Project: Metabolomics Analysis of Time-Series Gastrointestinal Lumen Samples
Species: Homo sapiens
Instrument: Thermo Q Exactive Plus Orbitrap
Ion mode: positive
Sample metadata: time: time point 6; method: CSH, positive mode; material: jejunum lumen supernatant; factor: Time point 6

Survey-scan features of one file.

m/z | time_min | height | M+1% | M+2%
442.303 | 3.91 | 2.7e5 | - | -
466.887 | 3.91 | 1.6e5 | - | -
540.891 | 3.92 | 1.7e5 | - | -
214.067 | 3.92 | 1.5e5 | - | -
142.004 | 3.93 | 3.5e5 | - | -
186.222 | 3.93 | 1.1e5 | - | -
521.441 | 3.93 | 9.6e4 | - | -
159.027 | 3.94 | 1.2e5 | - | -
478.845 | 3.94 | 9.5e4 | - | -
524.845 | 3.94 | 1.1e5 | - | -
456.858 | 3.94 | 1.1e5 | - | -
243.943 | 3.94 | 8.1e4 | - | -
214.030 | 3.95 | 4.2e5 | - | -
356.911 | 3.95 | 2.7e5 | - | -
520.438 | 3.95 | 2.2e5 | - | -
239.226 | 3.95 | 1.4e5 | - | -
198.197 | 3.95 | 1.3e5 | - | -
225.210 | 3.96 | 2.2e5 | - | -
507.425 | 3.96 | 1.4e5 | - | -
198.236 | 3.96 | 9.0e4 | - | -
214.953 | 3.96 | 8.8e4 | - | -
158.063 | 3.96 | 8.4e4 | - | -
138.128 | 3.97 | 1.4e5 | - | -
457.273 | 3.97 | 1.3e5 | - | -
209.202 | 3.97 | 9.9e4 | - | -
530.862 | 3.97 | 9.5e4 | - | -
354.896 | 3.97 | 8.7e4 | - | -
228.233 | 3.97 | 8.4e4 | - | -
158.019 | 3.98 | 1.0e5 | - | -
140.998 | 3.98 | 9.5e4 | - | -
180.160 | 3.99 | 1.3e5 | - | -
164.137 | 3.99 | 1.0e5 | - | -
171.150 | 4.00 | 3.8e5 | - | -
608.879 | 4.00 | 1.3e5 | - | -
498.903 | 4.00 | 9.4e4 | - | -
937.583 | 4.01 | 1.0e5 | 44 | -
315.211 | 4.01 | 1.2e5 | - | -
232.115 | 4.01 | 8.8e4 | - | -
436.329 | 4.02 | 1.6e5 | - | -
602.862 | 4.02 | 8.6e4 | - | -
962.676 | 4.03 | 3.2e5 | 69 | -
158.020 | 4.04 | 1.0e5 | - | -
989.709 | 4.06 | 1.5e5 | - | -
729.580 | 4.06 | 1.1e5 | - | -
196.157 | 4.06 | 9.0e4 | - | -
367.378 | 4.06 | 8.9e4 | - | -
214.958 | 4.07 | 1.5e5 | - | -
230.141 | 4.07 | 8.3e4 | - | -
615.405 | 4.07 | 2.4e5 | 45 | -
359.328 | 4.07 | 9.9e4 | - | -
735.405 | 4.07 | 9.8e4 | - | -
433.417 | 4.08 | 4.5e5 | 30 | -
489.480 | 4.08 | 4.0e5 | 32 | -
661.401 | 4.08 | 1.1e5 | - | -
729.389 | 4.08 | 8.5e4 | - | -
401.375 | 4.08 | 8.2e4 | - | -
475.464 | 4.09 | 5.3e5 | 36 | -
341.318 | 4.09 | 1.6e5 | - | -
246.244 | 4.09 | 9.4e4 | - | -
214.116 | 4.10 | 1.6e5 | - | -
214.068 | 4.10 | 1.6e5 | - | -
152.071 | 4.10 | 1.4e5 | - | -
215.106 | 4.10 | 1.2e5 | - | -
198.194 | 4.10 | 1.1e5 | - | -
484.474 | 4.10 | 8.8e4 | - | -
196.181 | 4.11 | 1.8e5 | - | -
198.197 | 4.11 | 1.4e5 | - | -
158.035 | 4.11 | 1.2e5 | - | -
990.712 | 4.11 | 1.2e5 | - | -
198.134 | 4.11 | 9.6e4 | - | -
243.943 | 4.11 | 8.4e4 | - | -
302.142 | 4.11 | 1.1e5 | - | -
196.119 | 4.12 | 1.0e5 | - | -
366.374 | 4.13 | 3.0e5 | - | -
598.850 | 4.13 | 9.1e4 | - | -
352.899 | 4.14 | 2.3e5 | - | -
608.468 | 4.14 | 1.4e5 | - | -
159.027 | 4.14 | 1.2e5 | - | -
213.228 | 4.14 | 2.3e5 | - | -
214.958 | 4.14 | 2.1e5 | - | -
716.525 | 4.14 | 1.9e5 | 46 | -
214.063 | 4.14 | 1.8e5 | - | -
414.870 | 4.14 | 1.1e5 | - | -
158.020 | 4.14 | 1.0e5 | - | -
604.451 | 4.15 | 2.4e5 | 56 | -
196.160 | 4.15 | 1.6e5 | - | -
346.882 | 4.15 | 1.4e5 | - | -
214.059 | 4.15 | 8.6e4 | - | -
214.030 | 4.16 | 4.7e5 | - | -
517.346 | 4.16 | 3.4e5 | 33 | -
562.405 | 4.16 | 2.7e5 | 41 | -
618.467 | 4.16 | 2.3e5 | 50 | -
214.106 | 4.17 | 4.8e5 | - | -
218.921 | 4.17 | 1.7e5 | - | -
196.181 | 4.17 | 1.6e5 | - | -
398.899 | 4.17 | 1.4e5 | - | -
198.196 | 4.17 | 1.3e5 | - | -
712.554 | 4.17 | 1.6e5 | - | -
214.067 | 4.17 | 1.2e5 | - | -
141.139 | 4.17 | 9.7e4 | - | -
220.168 | 4.18 | 8.6e4 | - | -
199.184 | 4.18 | 8.6e4 | - | -
158.020 | 4.19 | 1.0e5 | - | -
524.846 | 4.19 | 1.0e5 | - | -
214.125 | 4.19 | 9.2e4 | - | -
410.858 | 4.19 | 8.7e4 | - | -
214.110 | 4.21 | 2.9e5 | - | -
742.541 | 4.21 | 2.8e5 | 55 | -
214.068 | 4.21 | 1.7e5 | - | -
566.420 | 4.21 | 9.4e4 | - | -
710.520 | 4.21 | 2.7e5 | 56 | -
776.234 | 4.21 | 9.0e4 | - | -
688.539 | 4.22 | 1.8e5 | 54 | -
675.546 | 4.22 | 1.5e5 | 60 | -
456.858 | 4.22 | 8.8e4 | - | -
122.097 | 4.23 | 1.3e5 | - | -
173.079 | 4.24 | 1.1e5 | - | -
218.152 | 4.24 | 1.1e5 | - | -
352.247 | 4.24 | 8.6e4 | - | -
199.181 | 4.24 | 8.5e4 | - | -
334.237 | 4.24 | 8.5e4 | - | -
304.262 | 4.24 | 8.2e4 | - | -
239.150 | 4.24 | 8.1e4 | - | -
320.257 | 4.25 | 3.1e5 | - | -
420.887 | 4.25 | 2.7e5 | - | -
217.106 | 4.25 | 1.7e5 | - | -
804.549 | 4.25 | 1.5e5 | 22 | -
608.879 | 4.25 | 1.5e5 | - | -
140.069 | 4.25 | 1.0e5 | - | -
284.911 | 4.25 | 9.6e4 | - | -
159.027 | 4.26 | 1.2e5 | - | -
354.896 | 4.26 | 9.1e4 | - | -
466.887 | 4.27 | 1.9e5 | - | -
534.874 | 4.27 | 1.4e5 | - | -
530.863 | 4.27 | 1.1e5 | - | -
214.117 | 4.27 | 1.3e5 | - | -
422.883 | 4.27 | 9.1e4 | - | -
252.047 | 4.28 | 1.8e5 | - | -
128.954 | 4.28 | 8.6e4 | - | -
214.150 | 4.29 | 4.8e5 | - | -
540.891 | 4.29 | 2.1e5 | - | -
258.151 | 4.29 | 1.1e5 | - | -
196.122 | 4.29 | 8.8e4 | - | -
140.998 | 4.30 | 8.9e4 | - | -
213.229 | 4.30 | 1.7e5 | - | -
869.651 | 4.31 | 4.5e5 | 62 | -
158.035 | 4.31 | 1.1e5 | - | -
130.162 | 4.32 | 1.1e5 | - | -
214.061 | 4.32 | 8.5e4 | - | -
450.360 | 4.33 | 1.5e5 | - | -
741.294 | 4.33 | 1.0e5 | - | -
187.127 | 4.33 | 1.0e5 | - | -
537.331 | 4.33 | 3.6e5 | - | -
615.348 | 4.33 | 3.2e5 | - | -
751.323 | 4.33 | 1.7e5 | - | -
541.344 | 4.33 | 1.0e5 | - | -
677.318 | 4.33 | 9.9e4 | - | -
530.479 | 4.34 | 4.5e5 | 33 | -
539.329 | 4.34 | 1.2e5 | - | -
516.464 | 4.34 | 9.7e4 | - | -
564.351 | 4.34 | 9.6e4 | - | -
140.997 | 4.34 | 9.4e4 | - | -
472.474 | 4.35 | 1.5e5 | 34 | -
297.263 | 4.35 | 1.1e5 | - | -
710.494 | 4.35 | 1.1e5 | - | -
609.331 | 4.35 | 1.0e5 | - | -
460.271 | 4.35 | 1.0e5 | - | -
616.352 | 4.36 | 1.3e5 | - | -
196.119 | 4.36 | 1.0e5 | - | -
535.457 | 4.36 | 8.7e4 | - | -
732.565 | 4.37 | 2.8e5 | 36 | -
754.546 | 4.37 | 2.2e5 | 59 | -
436.329 | 4.37 | 1.4e5 | - | -
298.275 | 4.37 | 1.3e5 | - | -
302.142 | 4.37 | 1.1e5 | - | -
422.328 | 4.37 | 1.0e5 | - | -
304.179 | 4.37 | 9.1e4 | - | -
210.059 | 4.37 | 1.1e5 | - | -
469.367 | 4.38 | 1.1e5 | - | -
196.122 | 4.38 | 8.2e4 | - | -
472.438 | 4.39 | 4.0e5 | 26 | -
427.380 | 4.39 | 2.5e5 | - | -
242.122 | 4.39 | 2.3e5 | - | -
158.020 | 4.39 | 1.2e5 | - | -
514.485 | 4.39 | 1.1e5 | - | -
449.361 | 4.40 | 2.7e5 | - | -
435.396 | 4.40 | 2.1e5 | 35 | -
444.407 | 4.40 | 2.0e5 | 20 | -
477.443 | 4.40 | 8.9e4 | - | -
164.931 | 4.40 | 8.7e4 | - | -
431.354 | 4.40 | 4.5e5 | 34 | -
390.338 | 4.40 | 4.4e5 | 24 | -
214.068 | 4.40 | 2.1e5 | - | -
453.336 | 4.40 | 9.7e4 | - | -
476.412 | 4.40 | 9.6e4 | - | -
232.115 | 4.40 | 9.3e4 | - | -
518.459 | 4.41 | 1.9e5 | - | -
442.356 | 4.41 | 1.7e5 | - | -
532.474 | 4.41 | 1.4e5 | - | -
214.030 | 4.42 | 4.7e5 | - | -
196.180 | 4.42 | 1.7e5 | - | -
173.079 | 4.42 | 1.4e5 | - | -
575.506 | 4.42 | 1.1e5 | - | -
852.563 | 4.42 | 1.1e5 | - | -
196.221 | 4.42 | 1.1e5 | - | -
159.027 | 4.43 | 1.2e5 | - | -
197.168 | 4.43 | 1.1e5 | - | -
172.134 | 4.43 | 8.8e4 | - | -
449.398 | 4.44 | 1.2e5 | - | -
278.894 | 4.44 | 1.8e5 | - | -
196.160 | 4.44 | 1.6e5 | - | -
456.858 | 4.44 | 9.6e4 | - | -
548.470 | 4.45 | 1.4e5 | - | -
457.310 | 4.45 | 1.4e5 | - | -
441.336 | 4.46 | 2.4e5 | 18 | -
415.274 | 4.46 | 2.1e5 | - | -
534.454 | 4.46 | 2.0e5 | - | -
410.857 | 4.46 | 1.1e5 | - | -
478.846 | 4.46 | 9.9e4 | - | -
498.903 | 4.46 | 9.4e4 | - | -
469.331 | 4.47 | 4.9e5 | 35 | -
214.144 | 4.47 | 3.1e5 | - | -
217.106 | 4.47 | 1.6e5 | - | -
198.197 | 4.47 | 1.3e5 | - | -
220.169 | 4.47 | 8.9e4 | - | -
294.940 | 4.47 | 2.2e5 | - | -
196.181 | 4.47 | 1.7e5 | - | -
485.304 | 4.47 | 8.1e4 | - | -
200.953 | 4.48 | 9.3e4 | - | -
462.148 | 4.50 | 3.4e5 | 44 | 28
346.882 | 4.50 | 1.5e5 | - | -
804.550 | 4.50 | 1.3e5 | - | -
356.911 | 4.50 | 3.0e5 | - | -
445.122 | 4.50 | 8.4e4 | - | -
354.896 | 4.51 | 9.8e4 | - | -
214.030 | 4.52 | 5.5e5 | - | -
718.541 | 4.52 | 1.3e5 | - | -
570.550 | 4.53 | 1.2e5 | - | -
214.064 | 4.54 | 1.3e5 | - | -
214.071 | 4.54 | 3.2e5 | - | -
730.541 | 4.54 | 1.0e5 | - | -
696.544 | 4.55 | 1.9e5 | 62 | -
211.194 | 4.55 | 1.1e5 | - | -
130.162 | 4.55 | 1.0e5 | - | -
142.160 | 4.56 | 9.6e4 | - | -
198.197 | 4.57 | 1.3e5 | - | -
214.144 | 4.57 | 3.4e5 | - | -
632.531 | 4.58 | 2.2e5 | 46 | -
576.468 | 4.59 | 2.8e5 | 27 | -
618.515 | 4.59 | 2.2e5 | - | -
569.366 | 4.59 | 1.2e5 | - | -
744.556 | 4.59 | 1.1e5 | - | -
214.958 | 4.61 | 1.7e5 | - | -
178.123 | 4.61 | 1.2e5 | - | -
140.998 | 4.61 | 1.1e5 | - | -
449.339 | 4.62 | 1.7e5 | - | -
141.139 | 4.62 | 1.0e5 | - | -
304.262 | 4.62 | 9.7e4 | - | -
214.031 | 4.63 | 5.5e5 | - | -
198.196 | 4.64 | 1.1e5 | - | -
196.119 | 4.64 | 1.1e5 | - | -
258.151 | 4.64 | 1.5e5 | - | -
214.114 | 4.64 | 1.3e5 | - | -
159.027 | 4.64 | 1.1e5 | - | -
780.557 | 4.65 | 1.6e5 | 46 | -
214.110 | 4.67 | 2.3e5 | - | -
252.047 | 4.67 | 1.8e5 | - | -
214.059 | 4.67 | 1.2e5 | - | -
569.387 | 4.67 | 1.8e5 | 16 | -
608.879 | 4.67 | 1.6e5 | - | -
598.850 | 4.68 | 1.1e5 | - | -
850.254 | 4.68 | 8.7e4 | 51 | -
385.348 | 4.68 | 8.7e4 | - | -
803.547 | 4.69 | 2.7e5 | - | -
755.559 | 4.69 | 1.9e5 | - | -
368.390 | 4.69 | 1.1e5 | - | -
492.886 | 4.69 | 8.9e4 | - | -
198.177 | 4.70 | 3.0e5 | - | -
450.359 | 4.70 | 1.2e5 | - | -
318.242 | 4.70 | 2.1e5 | - | -
243.943 | 4.70 | 9.3e4 | - | -
717.594 | 4.71 | 5.2e5 | 47 | 9
167.155 | 4.71 | 1.4e5 | - | -
524.846 | 4.71 | 1.0e5 | - | -
979.767 | 4.71 | 1.0e5 | - | -
739.574 | 4.71 | 8.3e4 | - | -
140.998 | 4.73 | 9.2e4 | - | -
218.152 | 4.73 | 8.5e4 | - | -
449.339 | 4.74 | 1.9e5 | - | -
978.764 | 4.74 | 1.5e5 | - | -
782.572 | 4.74 | 1.7e5 | 66 | -
804.550 | 4.74 | 1.3e5 | - | -
983.720 | 4.75 | 1.8e5 | 73 | -
196.220 | 4.75 | 1.1e5 | - | -
788.631 | 4.76 | 4.4e5 | 50 | 18
198.197 | 4.76 | 1.1e5 | - | -
198.237 | 4.76 | 9.3e4 | - | -
141.139 | 4.77 | 9.1e4 | - | -
214.116 | 4.77 | 1.4e5 | - | -
220.169 | 4.77 | 8.3e4 | - | -
698.558 | 4.78 | 8.9e4 | - | -
720.540 | 4.79 | 1.3e5 | 27 | -
304.896 | 4.79 | 8.9e4 | - | -
198.196 | 4.80 | 1.5e5 | - | -
124.087 | 4.80 | 1.0e5 | - | -
615.412 | 4.80 | 8.7e4 | - | -
513.509 | 4.81 | 1.9e5 | - | -
239.226 | 4.81 | 1.5e5 | - | -
138.092 | 4.81 | 1.0e5 | - | -
159.027 | 4.81 | 1.0e5 | - | -
738.552 | 4.82 | 3.8e5 | 49 | 11
725.560 | 4.82 | 1.6e5 | 26 | -
158.020 | 4.82 | 1.1e5 | - | -
717.573 | 4.82 | 1.1e5 | - | -
778.539 | 4.82 | 8.2e4 | - | -
195.187 | 4.83 | 9.8e4 | - | -
214.109 | 4.84 | 1.9e5 | - | -
230.141 | 4.84 | 9.7e4 | - | -
321.261 | 4.84 | 8.2e4 | - | -
214.113 | 4.84 | 1.9e5 | - | -
744.556 | 4.84 | 9.6e4 | - | -
196.181 | 4.85 | 1.7e5 | - | -
198.196 | 4.85 | 1.2e5 | - | -
198.178 | 4.86 | 2.8e5 | - | -
214.143 | 4.86 | 1.4e5 | - | -
196.122 | 4.86 | 8.5e4 | - | -
494.413 | 4.87 | 2.1e5 | - | -
218.921 | 4.87 | 1.9e5 | - | -
488.874 | 4.87 | 1.7e5 | - | -
436.329 | 4.87 | 1.6e5 | - | -
614.411 | 4.87 | 1.4e5 | - | -
237.077 | 4.87 | 1.2e5 | - | -
140.997 | 4.87 | 1.1e5 | - | -
416.375 | 4.87 | 1.1e5 | - | -
381.299 | 4.87 | 1.1e5 | - | -
304.262 | 4.87 | 1.0e5 | - | -
854.578 | 4.87 | 8.9e4 | - | -
352.247 | 4.87 | 8.4e4 | - | -
275.279 | 4.87 | 8.1e4 | - | -
466.887 | 4.88 | 1.8e5 | - | -
828.555 | 4.88 | 1.4e5 | 72 | -
598.851 | 4.88 | 1.4e5 | - | -
308.208 | 4.88 | 8.9e4 | - | -
160.015 | 4.88 | 8.1e4 | - | -
414.870 | 4.89 | 1.3e5 | - | -
498.903 | 4.89 | 9.8e4 | - | -
304.896 | 4.89 | 9.7e4 | - | -
904.594 | 4.90 | 1.1e5 | - | -
383.365 | 4.90 | 1.0e5 | - | -
755.560 | 4.91 | 2.5e5 | - | -
298.275 | 4.91 | 1.6e5 | - | -
339.346 | 4.91 | 1.1e5 | - | -
698.559 | 4.91 | 5.2e5 | 46 | -
782.573 | 4.91 | 4.9e5 | 47 | 16
236.168 | 4.91 | 3.6e5 | - | -
297.263 | 4.91 | 1.3e5 | - | -
627.537 | 4.91 | 1.2e5 | - | -
291.244 | 4.91 | 1.1e5 | - | -
385.380 | 4.91 | 1.0e5 | - | -
536.506 | 4.91 | 1.0e5 | - | -
140.998 | 4.91 | 1.0e5 | - | -
156.139 | 4.91 | 8.9e4 | - | -
198.958 | 4.91 | 8.8e4 | - | -
142.004 | 4.92 | 3.8e5 | - | -
465.379 | 4.92 | 1.9e5 | - | -
534.875 | 4.92 | 1.6e5 | - | -
776.582 | 4.92 | 1.1e5 | - | -
456.858 | 4.92 | 8.7e4 | - | -
420.887 | 4.93 | 3.0e5 | - | -
220.935 | 4.93 | 2.8e5 | - | -
480.397 | 4.93 | 2.5e5 | - | -
760.596 | 4.93 | 2.0e5 | 25 | -
729.593 | 4.93 | 1.6e5 | 52 | -
530.862 | 4.93 | 1.2e5 | - | -
216.924 | 4.94 | 4.9e5 | - | -
395.369 | 4.94 | 4.4e5 | 33 | 22
393.292 | 4.94 | 3.7e5 | - | -
140.069 | 4.94 | 2.8e5 | - | -
343.333 | 4.94 | 2.5e5 | - | -
399.363 | 4.94 | 1.5e5 | - | -
386.380 | 4.94 | 1.2e5 | - | -
551.506 | 4.94 | 1.1e5 | - | -
448.352 | 4.94 | 1.0e5 | - | -
556.862 | 4.94 | 1.0e5 | - | -
432.240 | 4.94 | 9.9e4 | - | -
206.895 | 4.94 | 9.1e4 | - | -
282.280 | 4.94 | 3.4e5 | 15 | -
225.210 | 4.94 | 2.3e5 | - | -
241.174 | 4.94 | 2.0e5 | - | -
150.027 | 4.94 | 1.8e5 | - | -
359.328 | 4.94 | 1.5e5 | - | -
281.268 | 4.94 | 1.0e5 | - | -
360.325 | 4.94 | 1.0e5 | - | -
880.594 | 4.95 | 1.0e5 | - | -
603.537 | 4.95 | 9.3e4 | - | -
644.850 | 4.95 | 8.5e4 | - | -
278.249 | 4.95 | 8.5e4 | - | -
352.899 | 4.96 | 2.8e5 | - | -
130.162 | 4.96 | 1.1e5 | - | -
213.233 | 4.96 | 8.3e4 | - | -
